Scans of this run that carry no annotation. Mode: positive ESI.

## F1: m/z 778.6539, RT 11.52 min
strong (>30%): 743.6193 778.6562
medium (5-30%): 221.0473 461.2956 473.3289 725.6066 761.6293
weak (<5%): 193.0161 209.0108 237.0429 489.3231 713.5679

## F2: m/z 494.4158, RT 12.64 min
strong (>30%): 102.1289 103.1323 494.4107
medium (5-30%): 365.1760 477.3090
weak (<5%): 60.0841 88.1147 104.1349 477.2892

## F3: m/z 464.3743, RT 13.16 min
strong (>30%): 74.0980 343.0173 447.1160 464.3703
medium (5-30%): 88.1118 207.0318 429.0981 431.0876
weak (<5%): 102.1277 280.1382 341.0096 429.0710 431.1185 447.3485

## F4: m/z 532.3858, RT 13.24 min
strong (>30%): 329.2146 515.4107 532.3832
medium (5-30%): 143.0159 403.2360 515.3590
weak (<5%): 55.0208 89.0070 115.0219 233.1909 277.2168

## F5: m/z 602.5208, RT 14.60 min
strong (>30%): 88.1130 602.5146
medium (5-30%): 212.1153
weak (<5%): 212.1307 525.2152 537.2597

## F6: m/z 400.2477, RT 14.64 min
strong (>30%): 88.1134 400.2498
medium (5-30%): 271.1570 339.9674 383.2830
weak (<5%): 102.1269 219.9221 220.9191 279.9321 327.0784 338.9763

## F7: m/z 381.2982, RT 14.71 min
strong (>30%): 381.2973
medium (5-30%): 102.1280 260.9580
weak (<5%): 88.1133 103.1334 127.0856 200.9700 216.9918 260.9935 261.0292 280.0987 298.1711 298.9513 320.9457 320.9932 321.0130 321.1171 339.1723

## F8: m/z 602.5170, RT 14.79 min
strong (>30%): 88.1129 602.5134
medium (5-30%): 212.1155
weak (<5%): 520.2741 525.2121

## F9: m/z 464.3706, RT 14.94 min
strong (>30%): 74.0981 343.0151 447.1161 464.3690
medium (5-30%): 88.1125 341.0155 431.0881
weak (<5%): 147.0677 149.0229 207.0327 223.0592 326.9827 342.0223 447.3566

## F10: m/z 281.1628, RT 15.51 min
strong (>30%): 98.9761 100.9756 160.9881 161.0332 221.0477 239.1495 281.1629
medium (5-30%): 84.0825 99.9817 101.9495 102.9719 127.0860 151.0293 158.9941 159.0327 160.0362 221.0163 221.0895

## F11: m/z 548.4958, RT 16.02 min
strong (>30%): 149.0589 419.3520 475.4119 548.5035
medium (5-30%): 107.0491 163.1126 167.0692 317.1041 489.2584 531.4781
weak (<5%): 102.1273 205.1247 219.1734 313.2371 401.2154 489.2295 531.3469

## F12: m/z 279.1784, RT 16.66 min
strong (>30%): 98.9761 159.0325
medium (5-30%): 149.0229 158.9950 201.0455 219.0533 219.0896
weak (<5%): 54.9882 205.0850

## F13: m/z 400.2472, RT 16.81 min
strong (>30%): 88.1133 339.9694 400.2488
medium (5-30%): 219.9243 235.9443 256.9604 257.9615 271.1570 383.2775
weak (<5%): 102.1294 220.9172 279.9356 338.9698 339.9378

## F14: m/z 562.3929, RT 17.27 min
strong (>30%): 562.3994
medium (5-30%): 88.1136

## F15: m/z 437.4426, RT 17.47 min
strong (>30%): 88.1127 256.9623 377.1961 437.4466
medium (5-30%): 149.0239 150.0291 350.3399 354.2004 377.2452 392.2839 402.3444 420.2577 420.3112 420.3299
weak (<5%): 167.0339

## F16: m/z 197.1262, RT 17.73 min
strong (>30%): 113.0349 114.9486 155.0809 155.9744 197.1281
medium (5-30%): 70.9594 72.9395 111.9851 113.9493 141.0921 155.1199
weak (<5%): 57.0718 69.9637 80.9488 113.0718 142.9529 154.9745

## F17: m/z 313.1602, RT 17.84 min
strong (>30%): 91.0549 149.0223
medium (5-30%): 205.0854
weak (<5%): 65.0408 121.0325 128.9551 250.9552 252.9746 269.0345 278.2112 296.1957

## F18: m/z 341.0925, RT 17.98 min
strong (>30%): 341.0942
medium (5-30%): 132.9291 152.0636 158.9007 159.0019 174.9780 218.9597 220.9444 221.0154 228.0958 229.0378 236.9684 252.8806 280.9253 280.9667
weak (<5%): 210.8665 247.0540 324.1568

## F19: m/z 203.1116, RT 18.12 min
strong (>30%): 82.9994 101.0087 143.0555 203.1118
medium (5-30%): 101.9520 102.0920 143.0188
weak (<5%): 101.9665 111.0019

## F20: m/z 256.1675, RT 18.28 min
strong (>30%): 163.0760 239.1349
medium (5-30%): 59.0521 84.0794 85.0393 102.0901 105.0336 113.9521 127.0536 127.0854 133.0846 154.0945 154.9758 197.0871 214.1231 214.1612 239.2031
weak (<5%): 126.0979

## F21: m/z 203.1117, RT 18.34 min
strong (>30%): 82.9996 101.0094 143.0554
medium (5-30%): 101.9499 142.9740 143.0172 161.9659 203.1117
weak (<5%): 102.0934 111.0038 143.0331 162.0082

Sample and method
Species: Homo sapiens
Material: plasma
Title: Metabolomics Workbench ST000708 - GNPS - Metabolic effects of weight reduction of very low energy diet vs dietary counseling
